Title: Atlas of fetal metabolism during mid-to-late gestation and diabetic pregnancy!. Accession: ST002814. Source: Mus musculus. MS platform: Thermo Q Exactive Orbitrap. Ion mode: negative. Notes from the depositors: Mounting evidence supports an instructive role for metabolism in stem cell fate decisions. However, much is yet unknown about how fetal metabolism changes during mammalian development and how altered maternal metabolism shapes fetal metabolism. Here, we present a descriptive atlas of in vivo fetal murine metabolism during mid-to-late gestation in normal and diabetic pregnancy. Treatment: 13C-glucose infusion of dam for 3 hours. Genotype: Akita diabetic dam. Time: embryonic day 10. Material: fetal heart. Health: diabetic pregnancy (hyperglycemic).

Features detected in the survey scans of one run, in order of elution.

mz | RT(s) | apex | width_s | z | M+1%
386.973 | 395 | 2.9e4 | 16 | - | -
188.939 | 395 | 2.8e4 | 51 | - | -
134.960 | 395 | 2.0e4 | 57 | - | -
74.993 | 395 | 1.8e4 | 124 | - | -
329.100 | 395 | 1.8e4 | 16 | - | -
211.001 | 398 | 1.7e5 | 26 | - | -
279.053 | 398 | 1.6e5 | 16 | - | -
316.981 | 398 | 1.2e5 | 49 | - | -
303.059 | 398 | 1.0e5 | 16 | - | -
346.118 | 398 | 4.0e4 | 16 | - | -
247.048 | 398 | 3.7e4 | 13 | - | -
315.985 | 398 | 3.0e4 | 26 | - | -
102.063 | 398 | 2.5e4 | 140 | - | -
142.916 | 401 | 2.7e5 | 16 | - | -
140.918 | 401 | 2.5e5 | 16 | - | -
325.095 | 401 | 2.1e5 | 19 | 1 | 19
317.109 | 401 | 8.7e4 | 19 | - | -
196.074 | 401 | 6.2e4 | 16 | - | -
210.004 | 401 | 6.0e4 | 19 | - | -
324.099 | 401 | 5.5e4 | 13 | - | -
271.068 | 401 | 5.0e4 | 20 | - | -
331.115 | 401 | 4.8e4 | 13 | - | -
184.081 | 401 | 4.6e4 | 19 | - | -
232.036 | 401 | 3.8e4 | 16 | - | -
188.046 | 401 | 3.3e4 | 13 | - | -
250.948 | 401 | 2.1e4 | 16 | - | -
216.954 | 404 | 3.4e5 | 13 | - | -
214.956 | 404 | 3.3e5 | 13 | - | -
205.037 | 404 | 1.8e5 | 19 | - | -
187.091 | 404 | 1.6e5 | 29 | - | -
330.862 | 404 | 1.4e5 | 19 | - | -
332.860 | 404 | 1.4e5 | 23 | - | -
248.945 | 404 | 9.8e4 | 16 | - | -
246.947 | 404 | 9.2e4 | 16 | - | -
255.882 | 404 | 8.5e4 | 23 | - | -
208.950 | 404 | 8.3e4 | 13 | - | -
253.884 | 404 | 7.7e4 | 23 | - | -
364.027 | 404 | 6.2e4 | 16 | - | -
366.025 | 404 | 5.6e4 | 13 | - | -
135.050 | 404 | 4.5e4 | 36 | - | -
345.104 | 404 | 3.3e4 | 23 | - | -
267.019 | 408 | 2.6e5 | 16 | - | -
269.016 | 408 | 2.4e5 | 19 | - | -
406.129 | 408 | 1.3e5 | 29 | - | -
137.033 | 408 | 1.1e5 | 39 | - | -
303.002 | 408 | 9.8e4 | 22 | - | -
376.867 | 408 | 9.6e4 | 16 | - | -
206.952 | 408 | 9.5e4 | 13 | - | -
374.869 | 408 | 8.2e4 | 16 | - | -
266.006 | 408 | 7.0e4 | 22 | - | -
180.827 | 408 | 6.7e4 | 16 | - | -
264.008 | 408 | 6.4e4 | 13 | - | -
294.001 | 408 | 5.9e4 | 19 | - | -
160.841 | 408 | 5.8e4 | 32 | - | -
256.879 | 408 | 5.5e4 | 23 | - | -
174.906 | 408 | 5.0e4 | 19 | - | -
356.858 | 408 | 3.6e4 | 13 | - | -
364.044 | 408 | 3.4e4 | 13 | - | -
239.004 | 411 | 3.4e5 | 16 | - | -
136.877 | 411 | 3.4e5 | 19 | - | -
411.083 | 411 | 2.2e5 | 22 | - | -
182.825 | 411 | 1.5e5 | 16 | - | -
292.005 | 411 | 1.4e5 | 26 | - | -
96.994 | 411 | 1.4e5 | 32 | - | -
140.872 | 411 | 1.3e5 | 19 | - | -
290.007 | 411 | 1.2e5 | 22 | - | -
282.120 | 411 | 1.1e5 | 19 | - | -
96.976 | 411 | 1.0e5 | 16 | - | -
238.007 | 411 | 9.7e4 | 13 | - | -
135.034 | 411 | 7.5e4 | 35 | - | -
320.077 | 411 | 6.7e4 | 19 | - | -
132.867 | 411 | 6.4e4 | 51 | - | -
184.823 | 411 | 6.2e4 | 16 | - | -
361.975 | 411 | 6.0e4 | 22 | - | -
378.098 | 411 | 5.4e4 | 16 | - | -
110.975 | 411 | 5.4e4 | 22 | - | -
330.061 | 411 | 5.2e4 | 16 | - | -
366.970 | 411 | 4.7e4 | 13 | - | -
364.972 | 411 | 4.6e4 | 13 | - | -
196.833 | 411 | 4.6e4 | 16 | - | -
210.842 | 411 | 4.5e4 | 19 | - | -
178.072 | 411 | 3.5e4 | 26 | - | -
288.910 | 414 | 3.4e5 | 16 | - | -
128.891 | 414 | 2.7e5 | 13 | - | -
130.888 | 414 | 2.6e5 | 13 | - | -
238.961 | 414 | 2.5e5 | 13 | - | -
329.923 | 414 | 2.4e5 | 16 | - | -
320.093 | 414 | 2.2e5 | 16 | - | -
347.104 | 414 | 2.2e5 | 16 | - | -
283.030 | 414 | 2.2e5 | 19 | - | -
236.963 | 414 | 2.1e5 | 16 | - | -
252.942 | 414 | 2.1e5 | 13 | - | -
572.081 | 414 | 2.1e5 | 19 | 1 | 19
304.016 | 414 | 1.9e5 | 26 | - | -
218.941 | 414 | 1.9e5 | 22 | - | -
311.913 | 414 | 1.8e5 | 16 | - | -
284.050 | 414 | 1.8e5 | 16 | - | -
196.065 | 414 | 1.8e5 | 26 | - | -
146.866 | 414 | 1.7e5 | 13 | - | -
160.061 | 414 | 1.7e5 | 16 | - | -
232.925 | 414 | 1.7e5 | 16 | - | -
211.931 | 414 | 1.7e5 | 16 | - | -
650.140 | 414 | 1.6e5 | 19 | 1 | 45
306.013 | 414 | 1.6e5 | 22 | - | -
198.954 | 414 | 1.5e5 | 13 | - | -
96.965 | 414 | 1.4e5 | 13 | - | -
177.040 | 414 | 1.4e5 | 26 | - | -
144.869 | 414 | 1.4e5 | 16 | - | -
316.081 | 414 | 1.4e5 | 16 | - | -
195.010 | 414 | 1.4e5 | 16 | - | -
258.921 | 414 | 1.4e5 | 16 | - | -
152.883 | 414 | 1.4e5 | 26 | - | -
150.886 | 414 | 1.4e5 | 26 | - | -
250.051 | 414 | 1.3e5 | 16 | - | -
362.028 | 414 | 1.3e5 | 19 | - | -
313.041 | 414 | 1.3e5 | 13 | - | -
96.921 | 414 | 1.2e5 | 22 | - | -
346.072 | 414 | 1.2e5 | 19 | - | -
360.031 | 414 | 1.2e5 | 16 | - | -
287.912 | 414 | 1.2e5 | 13 | - | -
96.972 | 414 | 1.2e5 | 22 | - | -
214.049 | 414 | 1.2e5 | 16 | - | -
276.932 | 414 | 1.2e5 | 16 | - | -
212.928 | 414 | 1.1e5 | 19 | - | -
139.014 | 414 | 1.1e5 | 26 | - | -
222.065 | 414 | 1.1e5 | 19 | - | -
363.023 | 414 | 1.1e5 | 13 | - | -
291.066 | 414 | 1.1e5 | 16 | - | -
108.901 | 414 | 9.2e4 | 22 | - | -
110.898 | 414 | 9.1e4 | 26 | - | -
336.899 | 414 | 8.4e4 | 13 | - | -
273.102 | 414 | 8.3e4 | 19 | - | -
96.982 | 414 | 8.1e4 | 26 | - | -
114.030 | 414 | 7.7e4 | 13 | - | -
358.126 | 414 | 7.2e4 | 13 | - | -
249.062 | 414 | 7.1e4 | 16 | - | -
96.961 | 414 | 6.6e4 | 22 | - | -
406.903 | 414 | 6.5e4 | 16 | - | -
686.117 | 414 | 6.4e4 | 13 | - | -
363.972 | 414 | 6.2e4 | 19 | - | -
191.067 | 414 | 6.1e4 | 29 | - | -
96.963 | 414 | 5.9e4 | 26 | - | -
154.880 | 414 | 5.6e4 | 19 | - | -
282.034 | 414 | 5.3e4 | 19 | - | -
212.056 | 414 | 4.8e4 | 16 | - | -
349.017 | 414 | 4.8e4 | 16 | - | -
378.083 | 414 | 4.6e4 | 22 | - | -
368.048 | 414 | 4.3e4 | 13 | - | -
346.056 | 414 | 4.3e4 | 16 | - | -
160.024 | 414 | 4.1e4 | 19 | - | -
242.104 | 414 | 4.1e4 | 22 | - | -
366.050 | 414 | 4.1e4 | 13 | - | -
219.088 | 414 | 3.5e4 | 35 | - | -
139.984 | 417 | 2.8e5 | 23 | - | -
250.094 | 417 | 2.8e5 | 16 | - | -
257.055 | 417 | 2.8e5 | 16 | 1 | 26
326.065 | 417 | 2.7e5 | 13 | - | -
130.956 | 417 | 2.3e5 | 19 | - | -
283.114 | 417 | 2.2e5 | 16 | 1 | 25
176.009 | 417 | 2.2e5 | 16 | - | -
290.089 | 417 | 1.7e5 | 16 | - | -
286.070 | 417 | 1.7e5 | 16 | - | -
184.061 | 417 | 1.3e5 | 35 | - | -
321.050 | 417 | 1.2e5 | 19 | - | -
220.938 | 417 | 1.2e5 | 22 | - | -
72.942 | 417 | 1.1e5 | 16 | - | -
256.114 | 417 | 9.6e4 | 19 | - | -
344.076 | 417 | 9.6e4 | 13 | - | -
361.008 | 417 | 9.5e4 | 41 | - | -
170.833 | 417 | 9.5e4 | 35 | - | -
239.077 | 417 | 9.0e4 | 29 | - | -
253.104 | 417 | 8.8e4 | 19 | - | -
251.097 | 417 | 8.6e4 | 19 | - | -
348.088 | 417 | 8.5e4 | 19 | - | -
189.088 | 417 | 8.4e4 | 23 | - | -
328.062 | 417 | 8.3e4 | 13 | - | -
251.054 | 417 | 8.0e4 | 16 | - | -
211.973 | 417 | 7.9e4 | 16 | - | -
311.109 | 417 | 7.9e4 | 13 | - | -
132.953 | 417 | 7.9e4 | 22 | - | -
263.076 | 417 | 7.1e4 | 13 | - | -
249.048 | 417 | 7.0e4 | 16 | - | -
168.836 | 417 | 6.6e4 | 32 | - | -
98.940 | 417 | 6.2e4 | 26 | - | -
252.100 | 417 | 6.2e4 | 13 | - | -
325.027 | 417 | 5.6e4 | 22 | - | -
176.056 | 417 | 5.5e4 | 29 | - | -
211.083 | 417 | 4.8e4 | 32 | - | -
362.957 | 417 | 4.7e4 | 16 | - | -
134.864 | 417 | 4.7e4 | 36 | - | -
301.004 | 417 | 4.5e4 | 13 | - | -
172.830 | 417 | 4.5e4 | 26 | - | -
100.970 | 417 | 4.4e4 | 26 | - | -
289.051 | 417 | 4.3e4 | 22 | - | -
344.093 | 417 | 4.2e4 | 29 | - | -
98.955 | 417 | 4.0e4 | 19 | - | -
417.180 | 417 | 3.7e4 | 16 | - | -
229.072 | 417 | 3.5e4 | 35 | - | -
231.087 | 417 | 3.0e4 | 68 | - | -
319.006 | 420 | 2.8e5 | 26 | 1 | 27
